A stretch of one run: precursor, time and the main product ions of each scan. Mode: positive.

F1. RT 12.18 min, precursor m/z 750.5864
85.099 8
104.104 10
120.963 8
137.125 10
149.143 8
164.004 24
183.793 9
184.075 32
185.072 6
257.131 6
307.319 7
319.110 5
360.340 6
363.292 7
364.247 7
383.168 6
389.301 8
395.189 5
405.262 6
406.222 6
571.542 5
577.511 9
599.782 5
605.544 15
606.545 18
607.551 9
629.542 6
697.546 7
708.497 10
709.503 7
709.545 7
710.512 5
746.628 6
748.413 9
748.508 8
750.579 100

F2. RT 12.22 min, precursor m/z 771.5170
119.080 10
120.969 7
164.005 14
175.131 7
184.073 48
184.100 6
185.990 8
195.001 100
233.154 6
235.205 6
265.248 10
285.105 8
339.133 6
339.290 10
377.227 6
417.381 6
433.268 6
441.242 7
458.271 7
490.370 6
577.523 16
583.559 8
597.297 6
606.569 9
628.560 11
629.534 8
629.808 6
631.566 9
637.503 7
709.505 11
726.496 6
768.557 8
768.602 10
769.564 7
769.622 8
771.516 22

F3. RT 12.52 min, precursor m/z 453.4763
123.039 7
123.058 8
123.115 6
155.122 12
163.069 6
179.068 8
181.088 11
186.220 43
187.226 7
192.099 6
207.098 15
209.073 7
214.252 9
229.106 5
236.132 6
237.154 8
242.281 34
243.286 16
263.133 6
267.086 7
281.138 6
285.289 6
295.175 5
308.234 6
350.378 8
399.304 10
434.373 5
453.479 100

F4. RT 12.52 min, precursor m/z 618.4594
123.038 6
135.113 7
186.085 10
199.150 6
245.167 5
258.122 8
261.128 6
269.235 6
287.147 6
289.135 7
325.148 7
395.285 5
426.330 6
505.283 7
548.528 8
559.389 5
560.501 100
560.768 6
561.507 52
562.499 8
615.583 16
616.568 13

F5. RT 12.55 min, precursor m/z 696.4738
115.067 7
121.061 6
123.042 6
139.073 5
181.083 5
205.043 11
307.184 9
368.206 7
376.247 8
397.173 4
435.211 4
514.457 16
515.458 11
542.493 6
560.501 100
560.568 5
561.505 31
562.503 7
604.449 6
629.530 5
638.442 19
639.456 8
693.310 6
694.406 5

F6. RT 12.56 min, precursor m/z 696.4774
86.098 11
123.045 9
136.090 8
151.072 8
177.083 8
235.132 6
253.194 7
310.314 7
312.151 7
367.221 7
383.159 7
407.213 7
454.171 7
514.460 17
515.467 12
560.499 100
561.505 80
561.572 9
562.519 21
638.450 19
639.480 7
693.531 7
694.383 6

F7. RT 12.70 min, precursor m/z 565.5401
96.070 7
103.046 7
121.098 5
124.088 6
152.126 4
153.050 6
209.116 6
222.155 5
231.122 9
250.251 12
252.284 8
260.104 6
262.251 100
263.254 17
264.269 17
265.271 7
281.267 5
282.280 17
282.309 6
282.349 6
299.302 5
310.312 9
311.316 8
322.165 5
323.218 6
327.139 5
335.215 5
338.096 4
365.147 5
381.950 5
437.241 7
505.373 5
516.318 5
545.415 5
562.472 8
562.530 5

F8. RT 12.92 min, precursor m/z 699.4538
80.949 13
146.976 6
184.072 11
185.133 7
186.077 6
191.072 6
221.112 6
225.065 9
253.139 7
308.298 5
321.206 6
339.305 8
341.157 6
440.194 6
473.246 6
492.475 8
514.459 37
515.462 14
562.505 5
638.459 36
639.491 100
640.499 15
641.504 5
697.527 17

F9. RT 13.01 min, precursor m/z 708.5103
184.073 2
190.940 1
195.064 1
295.160 2
299.124 1
303.232 2
382.190 2
405.263 1
405.437 2
420.419 2
439.203 4
440.225 3
441.210 3
495.108 3
495.266 39
496.267 12
497.267 2
551.328 63
551.648 2
552.334 35
552.548 2
553.328 8
607.389 100
608.395 38
609.399 7
610.391 3
620.981 1
639.503 2
640.490 4
662.402 1
663.454 72
664.456 42
665.455 10
681.341 1

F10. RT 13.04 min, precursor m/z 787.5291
109.102 5
123.092 8
124.086 100
125.085 32
127.086 3
184.073 32
185.075 8
185.990 4
186.073 5
195.006 5
195.096 4
206.891 4
208.001 5
218.919 4
246.230 3
335.164 4
339.285 5
392.818 3
435.969 5
495.259 5
496.265 4
551.330 11
553.342 6
577.513 4
601.518 3
603.549 4
604.546 4
605.561 10
607.382 12
608.392 6
628.545 3
663.454 6
664.456 14
784.475 4
784.567 3
785.588 5

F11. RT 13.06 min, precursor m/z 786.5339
87.105 2
122.096 20
123.090 18
124.086 100
125.058 3
125.082 51
125.110 10
126.087 11
128.084 4
184.073 29
185.079 3
195.000 7
207.993 4
390.320 3
487.219 3
495.268 6
496.268 3
501.474 4
506.254 4
551.332 15
583.539 3
603.601 3
605.446 4
605.516 2
605.589 2
607.393 12
607.448 2
607.509 3
608.405 4
609.400 4
643.585 2
647.498 3
663.447 6
664.450 6
715.547 2
784.602 4

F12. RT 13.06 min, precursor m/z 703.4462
163.156 7
177.109 7
181.083 9
184.075 40
206.894 6
230.197 5
279.267 5
287.083 5
339.288 11
364.260 13
364.302 5
420.292 4
439.187 4
473.382 6
495.272 40
551.330 49
563.537 6
591.379 5
605.543 5
607.391 49
641.462 5
649.094 5
663.455 48
685.440 100
686.429 29
687.439 15
700.286 4
701.410 19

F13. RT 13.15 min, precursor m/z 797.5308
111.117 7
135.089 6
136.066 10
138.100 6
147.118 6
164.008 6
176.993 7
184.072 60
184.115 6
189.090 6
195.003 100
197.015 7
198.974 6
208.000 7
339.286 25
341.307 10
459.252 16
460.251 9
461.269 30
462.265 10
551.326 8
603.534 26
605.543 10
626.509 7
629.561 6
639.530 8
653.542 12
655.559 7
663.465 8
665.498 6
735.540 8
736.535 9
793.506 22
794.493 24
794.587 11
797.536 43

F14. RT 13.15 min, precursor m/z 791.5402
86.065 4
124.084 8
125.085 12
126.066 3
126.085 7
130.161 5
167.976 5
184.072 100
185.076 6
186.004 4
198.971 6
249.143 3
265.248 4
339.292 4
341.301 8
352.284 4
441.233 5
506.279 3
552.327 4
603.525 13
604.537 10
605.548 45
606.549 22
607.405 3
607.560 4
626.262 3
631.569 3
653.542 6
664.465 4
735.526 5
736.561 3
736.589 4
751.550 3
788.623 4
789.631 7
791.530 19

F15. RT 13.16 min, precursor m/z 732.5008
135.114 7
135.132 7
143.007 6
147.081 8
163.145 7
184.073 100
185.077 5
200.955 7
266.265 7
279.264 7
306.947 6
307.289 8
337.269 9
337.334 9
338.268 6
339.290 34
340.290 7
341.292 9
364.256 7
391.361 5
392.292 10
394.296 5
425.318 6
466.310 8
496.389 5
551.333 9
588.543 5
589.553 34
590.569 22
593.767 7
608.411 7
665.507 12
687.457 5
688.454 7
729.476 5
730.599 5

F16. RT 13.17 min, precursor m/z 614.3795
138.053 65
145.070 10
168.067 18
169.062 3
186.076 21
187.097 5
204.087 30
204.153 3
221.115 3
228.081 4
252.275 4
253.267 3
256.267 3
264.266 100
265.271 24
272.038 3
307.195 3
321.156 4
366.141 19
368.140 3
448.341 4
490.587 3
502.493 21
503.497 5
504.507 7
517.437 3
520.513 42
520.569 3
521.516 13
522.502 5
546.250 3
555.375 7
555.416 4
556.631 3
606.382 4
612.250 4

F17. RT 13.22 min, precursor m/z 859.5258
184.073 68
185.075 8
195.088 10
196.112 8
207.997 23
248.095 7
264.998 8
283.020 100
284.021 20
331.135 8
465.248 9
577.516 21
578.527 19
599.510 8
601.519 10
603.535 68
603.583 11
604.539 14
664.456 12
664.492 8
679.491 7
723.532 14
724.341 8
724.532 8
769.466 16
770.478 11
790.534 18
791.540 9
793.489 19
794.510 9
856.505 27
856.742 17
857.496 30
857.565 8
857.715 8
859.529 59

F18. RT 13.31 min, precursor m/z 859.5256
95.083 8
184.074 77
185.074 10
197.133 10
200.090 8
207.996 14
265.246 8
283.017 100
284.019 11
290.277 7
301.035 7
337.170 7
382.036 7
433.174 6
456.670 9
503.510 9
548.305 9
577.516 17
578.510 6
579.535 11
602.513 17
603.533 94
604.529 11
637.575 7
651.536 7
661.276 10
664.149 7
664.471 8
667.146 8
688.895 7
769.459 8
770.464 7
776.450 8
780.451 7
848.940 7
859.524 17

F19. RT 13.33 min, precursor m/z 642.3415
97.027 8
138.055 26
139.060 8
168.064 51
186.077 43
193.194 8
204.086 17
260.005 8
264.266 22
265.269 21
276.020 13
278.015 10
279.001 7
280.008 12
281.003 16
290.999 12
297.008 32
298.010 10
332.035 9
339.021 23
341.025 8
366.138 100
367.142 9
379.027 13
380.035 9
381.036 30
397.044 8
399.042 15
401.035 14
420.060 27
422.055 46
424.054 23
520.504 44
521.508 11
577.440 7
605.544 9

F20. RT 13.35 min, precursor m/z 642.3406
96.041 10
126.054 14
138.052 31
140.066 12
168.065 55
169.067 22
184.072 10
186.080 15
204.086 47
216.981 10
227.998 9
255.002 12
258.001 17
264.273 45
265.271 9
276.019 17
277.000 15
278.997 15
319.002 10
339.020 10
366.136 100
367.144 40
379.027 20
381.030 11
397.052 10
399.040 23
420.059 100
421.061 23
422.056 26
424.043 11
520.507 54
521.502 18
531.619 10
602.128 10
631.338 9
632.326 9

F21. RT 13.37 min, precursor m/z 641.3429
138.059 11
144.065 10
168.066 68
186.075 34
204.087 18
228.986 10
264.266 52
264.322 9
265.272 18
276.015 30
277.009 11
282.283 12
292.997 9
300.999 10
349.018 11
360.041 12
361.268 9
366.136 59
379.028 39
397.039 12
420.059 100
421.053 13
422.058 19
461.043 9
486.241 10
493.525 9
502.494 14
520.501 24
524.561 10
539.649 9
562.432 10
567.562 11
610.584 9
630.544 9
632.841 12
638.656 10

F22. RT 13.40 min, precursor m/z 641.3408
138.054 55
168.063 43
171.094 11
204.087 30
208.961 10
222.906 9
258.005 9
260.004 10
264.267 49
265.266 13
266.273 11
272.851 8
274.061 11
276.016 28
282.280 17
301.010 11
312.999 13
339.012 9
360.034 9
366.141 60
367.138 18
379.044 11
397.220 8
420.061 100
421.057 19
422.062 12
478.104 10
502.501 9
510.098 9
511.367 12
518.025 10
520.510 32
521.522 14
552.308 8
596.804 13
624.108 9

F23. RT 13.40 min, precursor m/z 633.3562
120.069 7
130.103 7
138.052 7
152.147 6
168.063 17
188.066 7
197.166 6
206.894 6
211.930 7
217.079 7
222.086 6
267.277 8
366.138 17
381.061 7
406.229 7
456.483 7
458.743 7
472.206 6
472.318 7
478.805 8
490.728 6
495.928 8
498.503 8
502.499 11
520.514 7
542.307 17
547.365 9
555.646 7
566.925 6
570.414 6
573.485 6
577.486 7
593.103 8
599.737 6
603.297 7
633.353 100

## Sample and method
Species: Homo sapiens
Instrument: maXis
Preparation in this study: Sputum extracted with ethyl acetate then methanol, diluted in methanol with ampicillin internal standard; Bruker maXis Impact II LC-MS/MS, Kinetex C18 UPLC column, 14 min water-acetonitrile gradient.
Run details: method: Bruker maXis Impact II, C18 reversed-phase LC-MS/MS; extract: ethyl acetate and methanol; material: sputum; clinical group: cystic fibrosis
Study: Longitudinal CF Sputum Samples
Keywords: Cystic Fibrosis
Repository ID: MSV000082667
